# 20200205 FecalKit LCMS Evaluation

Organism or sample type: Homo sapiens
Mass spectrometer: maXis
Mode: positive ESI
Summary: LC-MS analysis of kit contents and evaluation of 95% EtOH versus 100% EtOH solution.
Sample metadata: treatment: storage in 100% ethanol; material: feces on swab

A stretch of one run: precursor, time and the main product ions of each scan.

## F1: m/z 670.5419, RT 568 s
No.|ProductMz|Rel. Int.
1|135.0886|6
2|161.1122|9
3|175.1261|11
4|185.1143|10
5|201.1439|16
6|215.1626|10
7|321.2460|11
8|339.2581|21
9|366.3402|6
10|414.2941|100
11|415.2960|32
12|416.2972|7
13|668.6002|9
14|670.5377|21

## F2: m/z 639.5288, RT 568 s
No.|ProductMz|Rel. Int.
1|135.0907|13
2|145.0359|8
3|149.1114|9
4|175.1322|10
5|308.2473|11
6|321.2456|9
7|338.3051|20
8|353.2534|9
9|355.2545|15
10|357.2689|100
11|358.2740|23
12|636.5288|25
13|637.4813|8
14|637.5292|17

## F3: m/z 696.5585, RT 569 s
No.|ProductMz|Rel. Int.
1|76.0059|3
2|149.1097|3
3|158.0586|4
4|159.0946|3
5|161.1091|5
6|175.1269|3
7|215.1626|4
8|321.2469|6
9|339.2587|11
10|340.2617|4
11|414.2941|100
12|415.2965|29
13|416.3043|7
14|696.5610|12

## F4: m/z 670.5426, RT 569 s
No.|ProductMz|Rel. Int.
1|121.0738|5
2|135.0930|6
3|147.0941|5
4|158.0609|5
5|161.1098|6
6|175.1256|6
7|177.1053|5
8|201.1467|10
9|321.2463|8
10|339.2578|15
11|414.2949|100
12|415.2976|29
13|416.3037|9
14|670.5374|15

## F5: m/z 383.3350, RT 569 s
No.|ProductMz|Rel. Int.
1|174.0913|2
2|185.0885|2
3|186.0946|6
4|187.1033|38
5|188.1051|6
6|199.1043|4
7|200.1095|2
8|201.1179|2
9|211.1056|4
10|213.1204|5
11|368.3146|3
12|369.3156|1
13|381.3206|14
14|383.3342|100

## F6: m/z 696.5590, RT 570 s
No.|ProductMz|Rel. Int.
1|135.0916|4
2|147.0944|3
3|158.0601|4
4|161.1101|5
5|175.1267|4
6|201.1457|4
7|321.2468|6
8|322.2508|3
9|339.2579|15
10|414.2943|100
11|415.2980|30
12|416.3021|6
13|694.5505|3
14|696.5582|12

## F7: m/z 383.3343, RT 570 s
No.|ProductMz|Rel. Int.
1|171.0733|1
2|172.0785|1
3|173.0854|3
4|185.0853|2
5|186.0945|6
6|187.1036|35
7|188.1078|8
8|199.1041|3
9|200.1117|4
10|211.1031|1
11|213.1206|3
12|368.3093|4
13|381.3206|4
14|383.3346|100

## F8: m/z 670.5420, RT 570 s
No.|ProductMz|Rel. Int.
1|147.0922|7
2|149.1091|5
3|158.0588|7
4|161.1113|8
5|175.1306|6
6|177.1058|5
7|321.2499|8
8|322.2489|5
9|339.2596|16
10|340.2617|7
11|414.2934|100
12|415.2960|28
13|416.2980|5
14|670.5428|19

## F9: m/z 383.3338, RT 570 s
No.|ProductMz|Rel. Int.
1|172.0779|2
2|173.0854|1
3|174.0904|1
4|185.0858|1
5|186.0945|6
6|187.1030|28
7|188.1064|5
8|199.1039|4
9|200.1113|2
10|213.1201|3
11|368.3096|3
12|369.3138|1
13|381.3174|1
14|383.3338|100

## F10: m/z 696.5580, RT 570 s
No.|ProductMz|Rel. Int.
1|133.0753|4
2|158.0583|5
3|159.0949|4
4|161.1102|7
5|175.1269|6
6|201.1445|6
7|321.2442|6
8|339.2588|14
9|414.2928|100
10|415.2970|28
11|416.2998|4
12|676.5717|3
13|694.5673|3
14|696.5546|8

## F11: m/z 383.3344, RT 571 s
No.|ProductMz|Rel. Int.
1|171.0697|1
2|172.0778|2
3|173.0860|1
4|174.0939|1
5|185.0875|1
6|186.0939|4
7|187.1029|28
8|188.1062|3
9|199.1037|3
10|200.1120|2
11|213.1194|2
12|368.3103|2
13|369.3113|1
14|383.3343|100

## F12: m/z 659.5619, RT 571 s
No.|ProductMz|Rel. Int.
1|121.0745|12
2|135.0926|20
3|149.1083|16
4|163.1263|15
5|181.1014|10
6|195.1202|13
7|265.2381|21
8|283.2513|91
9|284.2512|14
10|299.2454|15
11|323.2607|9
12|341.2747|23
13|359.2851|100
14|360.2884|25

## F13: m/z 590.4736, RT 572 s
No.|ProductMz|Rel. Int.
1|97.0714|3
2|109.0721|1
3|189.1429|2
4|199.1366|2
5|308.2523|2
6|329.1436|2
7|348.2378|2
8|349.2395|2
9|361.2692|2
10|523.4462|2
11|526.4638|2
12|587.4953|15
13|588.5002|8
14|590.4760|100

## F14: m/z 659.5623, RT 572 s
No.|ProductMz|Rel. Int.
1|135.0919|9
2|149.1089|14
3|163.1273|8
4|177.1421|7
5|195.1200|7
6|247.2271|8
7|265.2392|16
8|283.2499|100
9|284.2540|18
10|299.2456|12
11|323.2651|9
12|341.2748|16
13|359.2860|94
14|360.2893|25

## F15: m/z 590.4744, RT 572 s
No.|ProductMz|Rel. Int.
1|125.0700|1
2|189.0679|1
3|334.2312|2
4|348.2407|5
5|349.2487|1
6|350.2434|1
7|366.2588|1
8|541.4658|1
9|570.4976|1
10|587.5035|4
11|588.4418|1
12|588.5037|4
13|588.5788|1
14|590.4728|100

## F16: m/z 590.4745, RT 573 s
No.|ProductMz|Rel. Int.
1|95.0539|1
2|124.0633|1
3|177.1463|1
4|203.1576|1
5|307.1265|1
6|332.1788|1
7|348.2395|3
8|349.2375|2
9|367.2549|1
10|517.4182|1
11|569.5042|1
12|587.5027|4
13|588.5048|3
14|590.4753|100

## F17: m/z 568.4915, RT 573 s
No.|ProductMz|Rel. Int.
1|76.0065|9
2|95.0566|7
3|251.2211|7
4|254.2699|10
5|266.2700|36
6|268.2494|11
7|284.2821|56
8|285.2855|12
9|326.2578|50
10|327.2657|11
11|344.2704|15
12|534.5229|31
13|552.5332|100
14|553.5378|24

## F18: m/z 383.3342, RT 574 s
No.|ProductMz|Rel. Int.
1|171.0708|1
2|172.0775|2
3|173.0854|2
4|174.0934|1
5|185.0869|1
6|186.0949|6
7|187.1030|30
8|188.1061|4
9|199.1040|3
10|200.1112|2
11|213.1206|3
12|368.3088|3
13|383.3345|100

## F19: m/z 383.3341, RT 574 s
No.|ProductMz|Rel. Int.
1|171.0697|1
2|172.0775|2
3|173.0852|2
4|174.0932|1
5|185.0872|1
6|186.0946|5
7|187.1029|32
8|188.1060|4
9|199.1040|3
10|200.1109|2
11|213.1201|2
12|368.3094|3
13|369.3143|1
14|383.3342|100

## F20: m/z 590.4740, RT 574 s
No.|ProductMz|Rel. Int.
1|83.0534|2
2|109.0736|1
3|135.0880|1
4|240.2533|1
5|348.2418|3
6|352.2379|2
7|431.3786|1
8|523.4553|1
9|569.4929|1
10|572.4749|1
11|575.5409|1
12|587.5069|15
13|588.5076|10
14|590.4742|100

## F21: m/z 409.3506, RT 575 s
No.|ProductMz|Rel. Int.
1|173.0839|4
2|174.0913|2
3|179.0462|2
4|185.0894|1
5|186.0941|6
6|187.1025|33
7|188.1067|5
8|199.1037|7
9|200.1122|4
10|213.1197|5
11|223.0804|1
12|394.3260|4
13|407.1995|2
14|409.3506|100

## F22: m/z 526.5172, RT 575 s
No.|ProductMz|Rel. Int.
1|95.0555|4
2|242.2313|15
3|252.2545|12
4|256.2464|11
5|266.2704|10
6|270.2673|17
7|284.2815|21
8|285.2868|5
9|288.2778|5
10|508.5050|80
11|509.5078|33
12|510.5132|7
13|523.5998|4
14|526.5176|100

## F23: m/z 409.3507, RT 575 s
No.|ProductMz|Rel. Int.
1|172.0770|2
2|173.0862|5
3|174.0945|1
4|185.0884|2
5|186.0945|5
6|187.1028|32
7|188.1051|7
8|199.1030|8
9|200.1102|3
10|213.1204|6
11|214.1287|1
12|394.3256|4
13|407.1958|1
14|409.3503|100

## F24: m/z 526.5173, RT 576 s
No.|ProductMz|Rel. Int.
1|240.2524|5
2|242.2316|10
3|252.2528|9
4|253.2563|4
5|256.2495|16
6|266.2708|10
7|270.2638|26
8|284.2831|17
9|288.2759|10
10|490.5003|4
11|508.5058|97
12|509.5096|35
13|510.5116|4
14|526.5186|100

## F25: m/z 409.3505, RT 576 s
No.|ProductMz|Rel. Int.
1|172.0764|2
2|173.0851|6
3|174.0959|3
4|177.1433|2
5|185.0866|4
6|186.0960|10
7|187.1030|31
8|188.1060|4
9|198.0964|2
10|199.1027|4
11|200.1091|4
12|213.1204|7
13|394.3271|6
14|409.3521|100

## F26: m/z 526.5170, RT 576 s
No.|ProductMz|Rel. Int.
1|95.0563|5
2|242.2316|7
3|252.2538|13
4|253.2560|5
5|256.2482|14
6|266.2697|8
7|270.2650|28
8|271.2695|6
9|284.2821|14
10|490.4872|6
11|508.5067|86
12|509.5096|35
13|510.5122|7
14|526.5159|100

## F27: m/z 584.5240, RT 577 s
No.|ProductMz|Rel. Int.
1|135.0924|7
2|175.1277|7
3|252.2526|31
4|270.2656|27
5|272.2468|9
6|506.4893|15
7|523.4440|7
8|524.5001|100
9|525.5031|39
10|566.5130|40
11|567.5154|23
12|581.4504|14
13|582.4571|11
14|584.5251|36

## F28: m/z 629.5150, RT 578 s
No.|ProductMz|Rel. Int.
1|119.0585|6
2|145.0787|20
3|175.1264|6
4|199.1277|7
5|201.1479|7
6|245.1394|7
7|309.2511|22
8|310.2471|12
9|337.2415|24
10|355.2528|100
11|356.2566|33
12|373.2611|27
13|611.5060|16
14|612.5028|7

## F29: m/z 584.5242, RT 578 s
No.|ProductMz|Rel. Int.
1|240.2546|9
2|252.2523|26
3|270.2661|22
4|271.2688|5
5|272.2459|9
6|506.4912|8
7|523.4490|5
8|524.5006|100
9|525.5037|44
10|526.5091|6
11|566.5147|46
12|567.5161|22
13|569.4924|5
14|584.5218|37

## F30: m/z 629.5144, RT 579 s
No.|ProductMz|Rel. Int.
1|145.0781|15
2|149.1078|14
3|159.0942|9
4|227.1206|8
5|245.1385|13
6|257.2327|8
7|309.2475|41
8|310.2477|8
9|337.2424|15
10|355.2533|100
11|356.2559|31
12|373.2644|20
13|611.5062|13
14|612.4979|8

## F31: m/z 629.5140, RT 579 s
No.|ProductMz|Rel. Int.
1|131.0623|7
2|145.0758|10
3|201.1435|9
4|209.1124|7
5|227.1260|12
6|257.2290|9
7|309.2434|16
8|310.2479|15
9|337.2393|12
10|355.2535|100
11|356.2551|23
12|373.2648|16
13|611.5153|6
14|629.5164|9

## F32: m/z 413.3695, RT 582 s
No.|ProductMz|Rel. Int.
1|81.0401|3
2|84.0225|3
3|94.0401|4
4|97.0344|10
5|109.0374|12
6|123.0903|3
7|149.1062|9
8|163.0986|5
9|191.1612|3
10|227.1599|3
11|245.2195|3
12|371.3608|5
13|411.3931|7
14|413.3712|100

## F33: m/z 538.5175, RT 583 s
No.|ProductMz|Rel. Int.
1|253.2463|5
2|259.2402|4
3|264.2554|100
4|265.2600|20
5|266.2705|7
6|270.2598|4
7|282.2793|4
8|283.2738|5
9|315.2888|4
10|520.5054|56
11|521.5136|14
12|522.3531|4
13|524.5204|4
14|538.5165|13

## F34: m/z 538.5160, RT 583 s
No.|ProductMz|Rel. Int.
1|252.2525|13
2|256.2473|3
3|264.2542|100
4|265.2560|14
5|282.2682|13
6|502.4955|7
7|503.4991|6
8|520.5057|77
9|521.5103|25
10|522.5109|4
11|538.5152|7

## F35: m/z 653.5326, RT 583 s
No.|ProductMz|Rel. Int.
1|145.0760|3
2|215.1213|2
3|227.1221|2
4|245.1365|3
5|308.2439|3
6|309.2491|6
7|337.2446|5
8|353.2600|2
9|355.2569|19
10|356.2557|3
11|373.2592|4
12|650.5549|2
13|651.5011|2
14|653.5306|100

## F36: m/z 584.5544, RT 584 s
No.|ProductMz|Rel. Int.
1|252.2534|12
2|268.2493|4
3|270.2646|14
4|272.2445|4
5|280.2858|11
6|298.2980|19
7|299.3023|4
8|506.4919|5
9|524.5016|55
10|525.5049|22
11|548.5394|10
12|566.5460|41
13|567.5522|20
14|584.5604|100

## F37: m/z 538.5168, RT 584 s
No.|ProductMz|Rel. Int.
1|252.2537|11
2|253.2577|3
3|264.2540|100
4|265.2570|22
5|266.2609|2
6|282.2659|16
7|283.2693|3
8|490.4955|2
9|502.4951|10
10|503.5035|2
11|520.5062|59
12|521.5084|21
13|522.5104|4
14|538.5175|3

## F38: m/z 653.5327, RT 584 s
No.|ProductMz|Rel. Int.
1|145.0770|2
2|149.1092|1
3|275.1440|1
4|308.2416|1
5|309.2476|2
6|323.2465|1
7|337.2431|2
8|338.2470|1
9|353.2544|4
10|355.2549|4
11|356.2568|1
12|650.5380|1
13|651.4961|2
14|653.5323|100

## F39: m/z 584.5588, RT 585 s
No.|ProductMz|Rel. Int.
1|252.2533|7
2|268.2496|5
3|270.2655|8
4|280.2875|20
5|298.2990|33
6|299.3015|7
7|524.5018|24
8|525.5040|10
9|548.5381|15
10|549.5393|6
11|566.5491|56
12|567.5529|25
13|568.5538|6
14|584.5603|100

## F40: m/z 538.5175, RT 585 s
No.|ProductMz|Rel. Int.
1|236.2208|4
2|252.2537|8
3|256.2442|2
4|264.2543|100
5|265.2576|21
6|282.2661|13
7|283.2677|3
8|490.4987|2
9|502.4943|7
10|503.4987|3
11|520.5062|54
12|521.5089|22
13|522.5176|4

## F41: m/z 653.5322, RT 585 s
No.|ProductMz|Rel. Int.
1|115.0092|1
2|131.0600|1
3|308.2467|1
4|309.2465|1
5|323.2470|1
6|353.2562|2
7|354.2598|1
8|650.5226|1
9|651.4943|4
10|653.5324|100

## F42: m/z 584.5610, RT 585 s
No.|ProductMz|Rel. Int.
1|268.2517|7
2|268.2839|5
3|280.2878|24
4|281.2914|6
5|298.2985|46
6|299.3012|10
7|316.3107|5
8|524.4965|6
9|548.5403|15
10|549.5389|9
11|566.5483|67
12|567.5557|30
13|568.5531|7
14|584.5629|100

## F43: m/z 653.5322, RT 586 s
No.|ProductMz|Rel. Int.
1|275.1458|2
2|276.1534|1
3|353.2547|4
4|650.5416|1
5|651.4953|5
6|651.5781|1
7|653.5316|100

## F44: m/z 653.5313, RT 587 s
No.|ProductMz|Rel. Int.
1|115.0099|1
2|353.2548|3
3|354.2630|1
4|561.4908|1
5|650.5271|1
6|651.3242|1
7|651.4240|1
8|651.4964|4
9|651.5862|1
10|653.5314|100

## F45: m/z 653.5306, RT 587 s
No.|ProductMz|Rel. Int.
1|115.0096|1
2|275.1486|1
3|346.2371|1
4|353.2570|2
5|561.4819|1
6|650.5124|1
7|651.3026|1
8|651.4951|4
9|651.5841|1
10|653.5309|100

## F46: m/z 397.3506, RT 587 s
No.|ProductMz|Rel. Int.
1|146.0699|1
2|171.0676|2
3|172.0776|1
4|185.0865|1
5|186.0919|4
6|187.1039|34
7|188.1083|5
8|199.1045|3
9|200.1132|4
10|209.0617|2
11|213.1207|5
12|382.3280|3
13|395.1904|2
14|397.3506|100

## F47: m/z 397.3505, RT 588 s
No.|ProductMz|Rel. Int.
1|172.0779|1
2|174.0953|1
3|185.0876|1
4|186.0943|4
5|187.1030|28
6|188.1066|5
7|199.1042|2
8|200.1117|2
9|209.0648|1
10|213.1261|1
11|214.1230|1
12|382.3264|4
13|395.3576|2
14|397.3501|100

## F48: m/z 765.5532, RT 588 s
No.|ProductMz|Rel. Int.
1|197.0579|1
2|245.1259|1
3|269.1062|1
4|466.3732|1
5|481.3616|4
6|482.3159|1
7|727.5123|2
8|761.5481|1
9|762.5181|2
10|762.5587|3
11|762.6071|3
12|763.4993|1
13|763.5886|9
14|765.5531|100

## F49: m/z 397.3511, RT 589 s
No.|ProductMz|Rel. Int.
1|137.0303|1
2|137.1141|1
3|172.0798|2
4|173.0864|2
5|185.0908|2
6|186.0959|3
7|187.1026|19
8|188.1065|5
9|199.1059|3
10|200.1074|2
11|213.1186|2
12|382.3315|2
13|395.1933|1
14|397.3510|100

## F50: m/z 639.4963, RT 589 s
No.|ProductMz|Rel. Int.
1|133.0724|4
2|161.1090|7
3|243.1952|7
4|279.2118|3
5|283.2488|5
6|338.3096|20
7|339.3025|3
8|355.2549|4
9|357.2690|51
10|358.2710|11
11|636.5262|9
12|637.2897|4
13|637.5229|15
14|639.4953|100

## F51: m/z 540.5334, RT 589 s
No.|ProductMz|Rel. Int.
1|240.2577|11
2|252.2536|38
3|264.2542|94
4|265.2563|31
5|266.2672|17
6|268.2456|9
7|270.2658|51
8|282.2662|16
9|520.5053|100
10|521.5103|41
11|522.5230|57
12|523.5285|34
13|538.5157|65
14|540.5309|74

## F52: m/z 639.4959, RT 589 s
No.|ProductMz|Rel. Int.
1|149.1104|3
2|175.1263|5
3|261.1715|2
4|268.2849|4
5|338.3058|9
6|355.2553|4
7|357.2697|36
8|358.2733|8
9|636.5388|6
10|637.3104|3
11|637.5017|5
12|637.5432|5
13|637.5847|5
14|639.4966|100

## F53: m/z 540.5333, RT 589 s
No.|ProductMz|Rel. Int.
1|252.2541|15
2|256.2486|11
3|264.2533|100
4|265.2546|15
5|268.2487|10
6|270.2655|17
7|282.2664|12
8|284.2814|11
9|520.5063|73
10|521.5103|18
11|522.5200|36
12|523.5253|15
13|538.5211|16
14|540.5312|33

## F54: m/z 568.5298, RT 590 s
No.|ProductMz|Rel. Int.
1|83.0543|12
2|264.2563|41
3|265.2584|53
4|266.2660|20
5|278.2716|40
6|296.2843|20
7|337.1224|16
8|547.5308|21
9|550.5170|100
10|551.5123|27
11|552.5315|24
12|566.4437|16
13|566.5310|16
14|568.5331|69

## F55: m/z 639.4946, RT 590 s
No.|ProductMz|Rel. Int.
1|84.0477|2
2|123.0920|3
3|338.3063|7
4|356.2522|2
5|357.2683|28
6|358.2707|7
7|636.4492|3
8|636.5045|4
9|636.5273|4
10|636.5795|4
11|637.4574|3
12|637.5247|9
13|637.5826|3
14|639.4946|100

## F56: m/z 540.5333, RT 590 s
No.|ProductMz|Rel. Int.
1|252.2529|16
2|256.2483|10
3|264.2536|100
4|265.2586|35
5|266.2689|12
6|270.2645|12
7|282.2660|14
8|284.2820|13
9|520.5064|86
10|521.5083|29
11|522.5215|31
12|523.5253|15
13|538.5179|15
14|540.5380|23

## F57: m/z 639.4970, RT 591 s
No.|ProductMz|Rel. Int.
1|109.0710|2
2|139.0871|1
3|159.0975|2
4|337.2651|1
5|338.3080|3
6|357.2703|9
7|359.2501|1
8|623.5028|2
9|636.5259|6
10|637.3221|2
11|637.3774|1
12|637.5136|4
13|637.5875|2
14|639.4962|100

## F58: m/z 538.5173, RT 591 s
No.|ProductMz|Rel. Int.
1|252.2538|9
2|256.2477|9
3|264.2544|100
4|265.2550|13
5|266.2646|12
6|282.2641|19
7|283.2763|4
8|502.4930|9
9|520.5052|74
10|521.5052|35
11|522.5240|33
12|523.5291|6
13|536.4889|7
14|538.5128|8

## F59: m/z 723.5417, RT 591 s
No.|ProductMz|Rel. Int.
1|217.0748|5
2|249.2207|5
3|417.3219|6
4|469.3712|6
5|485.4613|5
6|619.4993|8
7|620.5314|8
8|621.5217|5
9|663.4606|7
10|720.5809|5
11|720.6382|9
12|721.3843|6
13|721.5450|31
14|723.5443|100

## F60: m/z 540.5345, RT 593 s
No.|ProductMz|Rel. Int.
1|252.2541|9
2|254.2729|9
3|256.2495|11
4|266.2688|15
5|270.2633|21
6|282.2661|8
7|284.2802|42
8|300.2778|12
9|302.2968|7
10|522.5206|86
11|523.5219|36
12|524.5302|9
13|538.5215|11
14|540.5329|100

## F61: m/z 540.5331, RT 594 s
No.|ProductMz|Rel. Int.
1|256.2491|12
2|266.2693|17
3|270.2646|13
4|282.2638|6
5|284.2819|27
6|285.2825|5
7|288.2728|4
8|300.2804|10
9|302.2951|7
10|522.5208|89
11|523.5239|29
12|524.5297|9
13|538.5126|16
14|540.5344|100

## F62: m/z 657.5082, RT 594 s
No.|ProductMz|Rel. Int.
1|165.0689|3
2|166.0707|2
3|251.2188|3
4|283.2540|4
5|308.2441|3
6|358.2333|4
7|359.2914|2
8|401.2593|33
9|402.2660|8
10|416.3100|6
11|653.5076|4
12|654.5249|18
13|655.5265|27
14|657.5076|100

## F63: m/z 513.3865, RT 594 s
No.|ProductMz|Rel. Int.
1|83.0554|3
2|95.0577|6
3|97.0727|3
4|123.0912|3
5|133.0030|4
6|147.0162|19
7|411.3367|4
8|447.4137|5
9|495.4792|5
10|510.2604|5
11|511.2541|4
12|511.2908|5
13|511.4719|3
14|513.3846|100

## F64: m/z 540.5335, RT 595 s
No.|ProductMz|Rel. Int.
1|95.0551|5
2|254.2691|6
3|256.2490|14
4|266.2703|13
5|270.2664|10
6|282.2671|8
7|284.2824|30
8|285.2852|7
9|300.2790|10
10|522.5225|77
11|523.5256|28
12|524.5298|5
13|538.5175|14
14|540.5342|100

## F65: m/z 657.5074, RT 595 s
No.|ProductMz|Rel. Int.
1|121.0749|5
2|122.0010|3
3|133.0755|4
4|283.2511|10
5|358.2375|7
6|401.2606|51
7|402.2641|10
8|403.2610|4
9|416.3056|6
10|638.5300|3
11|654.5192|18
12|655.3702|5
13|655.5266|29
14|657.5061|100

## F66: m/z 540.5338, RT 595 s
No.|ProductMz|Rel. Int.
1|254.2703|4
2|256.2487|16
3|266.2708|17
4|270.2673|4
5|282.2650|6
6|284.2819|28
7|285.2849|5
8|300.2765|9
9|302.2915|3
10|504.5092|5
11|522.5223|87
12|523.5250|24
13|538.5197|13
14|540.5332|100

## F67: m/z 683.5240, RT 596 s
No.|ProductMz|Rel. Int.
1|83.0542|4
2|95.0574|4
3|149.1094|8
4|161.1079|4
5|175.1207|6
6|189.1420|4
7|271.1892|4
8|381.3040|5
9|401.2602|25
10|402.2661|11
11|680.5334|12
12|681.5427|18
13|681.6229|8
14|683.5262|100

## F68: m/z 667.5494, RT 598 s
No.|ProductMz|Rel. Int.
1|327.0665|7
2|353.2643|4
3|382.3337|3
4|383.1308|4
5|384.1333|7
6|439.1974|9
7|440.2022|7
8|496.2655|12
9|552.3283|6
10|608.4056|6
11|664.4592|18
12|665.4614|5
13|665.5358|12
14|667.5495|100

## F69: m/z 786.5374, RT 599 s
No.|ProductMz|Rel. Int.
1|122.0700|100
2|123.0741|10
3|124.0608|65
4|125.0643|4
5|327.0707|6
6|383.1306|4
7|439.2016|6
8|495.2628|17
9|496.2625|7
10|551.3273|11
11|607.3930|11
12|608.3982|4
13|663.4567|23
14|664.4552|11

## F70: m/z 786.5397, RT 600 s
No.|ProductMz|Rel. Int.
1|122.0700|100
2|123.0744|7
3|124.0610|66
4|327.0657|6
5|383.1318|3
6|439.1958|8
7|495.2619|11
8|496.2650|4
9|551.3257|8
10|552.3311|3
11|607.3906|7
12|608.3951|3
13|663.4539|24
14|664.4604|12

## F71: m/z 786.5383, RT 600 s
No.|ProductMz|Rel. Int.
1|122.0701|100
2|123.0749|7
3|124.0608|46
4|125.0657|4
5|327.0654|4
6|383.1340|3
7|439.1942|7
8|495.2640|13
9|496.2652|4
10|551.3273|8
11|552.3310|3
12|607.3934|8
13|663.4540|17
14|664.4592|9

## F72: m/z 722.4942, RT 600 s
No.|ProductMz|Rel. Int.
1|327.0663|14
2|383.1350|13
3|439.1962|20
4|495.2623|34
5|496.2646|8
6|551.3275|25
7|552.3310|7
8|607.3902|14
9|608.3940|7
10|663.4536|43
11|664.4598|28
12|675.4958|16
13|685.4374|100
14|686.4404|31

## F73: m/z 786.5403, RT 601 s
No.|ProductMz|Rel. Int.
1|122.0702|100
2|123.0730|11
3|124.0609|52
4|125.0632|5
5|327.0684|3
6|383.1322|4
7|439.1965|7
8|495.2593|9
9|551.3270|7
10|552.3279|3
11|607.3911|8
12|608.3906|3
13|663.4556|28
14|664.4564|14

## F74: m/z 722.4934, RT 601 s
No.|ProductMz|Rel. Int.
1|327.0666|10
2|383.1312|15
3|439.1975|26
4|495.2626|29
5|496.2646|8
6|551.3248|25
7|552.3324|11
8|607.3914|19
9|663.4548|50
10|664.4575|21
11|665.4605|6
12|675.4970|14
13|685.4379|100
14|686.4405|28

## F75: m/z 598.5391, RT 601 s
No.|ProductMz|Rel. Int.
1|254.2709|10
2|266.2709|30
3|272.2493|12
4|273.2484|8
5|284.2835|24
6|285.2866|11
7|520.5040|8
8|538.5161|100
9|539.5236|45
10|580.5308|47
11|581.5287|9
12|582.5406|10
13|596.5233|8
14|598.5401|46

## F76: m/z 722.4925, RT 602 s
No.|ProductMz|Rel. Int.
1|327.0662|6
2|383.1324|10
3|439.1972|13
4|495.2622|20
5|496.2647|5
6|551.3261|16
7|552.3281|6
8|607.3917|15
9|663.4543|60
10|664.4579|26
11|675.4938|10
12|676.5015|5
13|685.4371|100
14|686.4434|23

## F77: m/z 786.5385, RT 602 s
No.|ProductMz|Rel. Int.
1|122.0703|100
2|123.0735|8
3|124.0609|90
4|125.0645|7
5|327.0656|6
6|383.1338|6
7|439.1970|10
8|495.2603|13
9|551.3268|13
10|552.3281|5
11|607.3917|13
12|663.4545|49
13|664.4619|21
14|786.5381|6

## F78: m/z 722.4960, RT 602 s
No.|ProductMz|Rel. Int.
1|327.0683|7
2|383.1349|10
3|439.1957|15
4|495.2611|17
5|496.2690|7
6|551.3267|18
7|552.3322|8
8|607.3928|14
9|663.4547|38
10|664.4592|18
11|675.4955|11
12|676.4913|7
13|685.4387|100
14|686.4427|25

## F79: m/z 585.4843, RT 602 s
No.|ProductMz|Rel. Int.
1|109.0714|4
2|124.0600|4
3|185.1121|4
4|207.0793|4
5|302.2686|4
6|303.2208|5
7|522.4663|4
8|566.5442|5
9|582.4631|4
10|583.2799|4
11|583.3425|4
12|583.4705|4
13|583.5104|7
14|585.4835|100

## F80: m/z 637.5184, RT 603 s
No.|ProductMz|Rel. Int.
1|175.1289|4
2|276.2021|4
3|311.2901|4
4|338.3075|11
5|357.2679|38
6|358.2762|13
7|634.4571|13
8|634.5257|11
9|635.3060|6
10|635.3553|4
11|635.4397|9
12|635.5091|21
13|635.5659|5
14|637.5160|100

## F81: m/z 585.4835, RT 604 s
No.|ProductMz|Rel. Int.
1|166.0638|3
2|318.1617|6
3|333.2705|4
4|500.4430|4
5|566.5495|9
6|567.5314|4
7|569.4877|5
8|582.5285|8
9|582.5949|3
10|583.2593|4
11|583.3002|6
12|583.4961|10
13|583.5489|5
14|585.4805|100

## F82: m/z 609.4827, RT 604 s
No.|ProductMz|Rel. Int.
1|99.0544|3
2|133.0760|3
3|325.2009|17
4|326.2021|6
5|346.2667|3
6|548.4859|2
7|590.5388|3
8|606.3607|3
9|606.4367|2
10|606.4997|5
11|607.3177|7
12|607.4702|9
13|607.5248|5
14|609.4854|100

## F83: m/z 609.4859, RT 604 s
No.|ProductMz|Rel. Int.
1|155.0651|2
2|182.0768|2
3|251.1141|2
4|325.1997|11
5|326.2061|3
6|590.5419|2
7|591.5618|2
8|606.3830|2
9|606.4883|3
10|606.5428|5
11|607.3065|4
12|607.4262|3
13|607.4744|7
14|609.4838|100

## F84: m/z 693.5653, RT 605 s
No.|ProductMz|Rel. Int.
1|135.0946|4
2|189.1048|3
3|255.1972|7
4|293.1757|3
5|353.2547|4
6|414.2918|7
7|463.3578|3
8|676.5804|12
9|678.5863|4
10|690.5745|7
11|691.4838|6
12|691.5254|6
13|691.5651|14
14|693.5645|100

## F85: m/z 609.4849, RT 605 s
No.|ProductMz|Rel. Int.
1|237.0931|4
2|262.2366|6
3|325.2002|21
4|326.2034|7
5|590.5504|6
6|606.5223|7
7|606.6922|5
8|607.2730|5
9|607.3222|5
10|607.4664|11
11|607.5061|7
12|607.5330|6
13|607.5682|5
14|609.4855|100

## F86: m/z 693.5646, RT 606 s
No.|ProductMz|Rel. Int.
1|145.0758|2
2|159.0959|1
3|334.2699|1
4|353.2529|3
5|414.2919|6
6|415.2983|2
7|625.5179|2
8|676.5685|5
9|677.5645|2
10|678.5742|3
11|690.5464|2
12|691.4055|1
13|691.5344|5
14|693.5642|100

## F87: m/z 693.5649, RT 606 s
No.|ProductMz|Rel. Int.
1|147.0923|1
2|339.2499|1
3|353.2575|3
4|414.2843|2
5|601.3923|1
6|674.5576|1
7|676.5667|4
8|677.5731|2
9|678.5679|2
10|690.5377|2
11|691.4730|1
12|691.5640|4
13|691.7261|1
14|693.5666|100

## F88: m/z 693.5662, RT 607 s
No.|ProductMz|Rel. Int.
1|115.0092|1
2|121.0720|1
3|187.1266|1
4|323.1445|1
5|353.2533|1
6|414.2940|3
7|527.4017|1
8|630.5480|1
9|676.5664|3
10|678.5944|2
11|690.5455|1
12|691.4730|1
13|691.5674|3
14|693.5668|100

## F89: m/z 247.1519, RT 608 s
No.|ProductMz|Rel. Int.
1|124.0609|100
2|125.0642|6
3|148.0620|12
4|165.0909|8
5|189.0966|2
6|206.1154|2
7|207.1236|2
8|247.1534|15

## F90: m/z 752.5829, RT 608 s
No.|ProductMz|Rel. Int.
1|161.1112|25
2|255.1943|63
3|419.2467|44
4|420.2481|21
5|674.5494|14
6|676.5684|14
7|692.5624|55
8|693.5687|41
9|694.5800|45
10|696.5903|22
11|704.5222|16
12|749.5559|17
13|750.5663|18
14|752.5852|100

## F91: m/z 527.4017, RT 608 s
No.|ProductMz|Rel. Int.
1|132.9970|7
2|147.0139|22
3|161.0331|12
4|181.0647|13
5|190.1529|7
6|195.0829|7
7|237.0980|8
8|524.5174|8
9|524.6008|12
10|525.2391|10
11|525.2790|15
12|525.3451|8
13|525.4260|10
14|527.4048|100
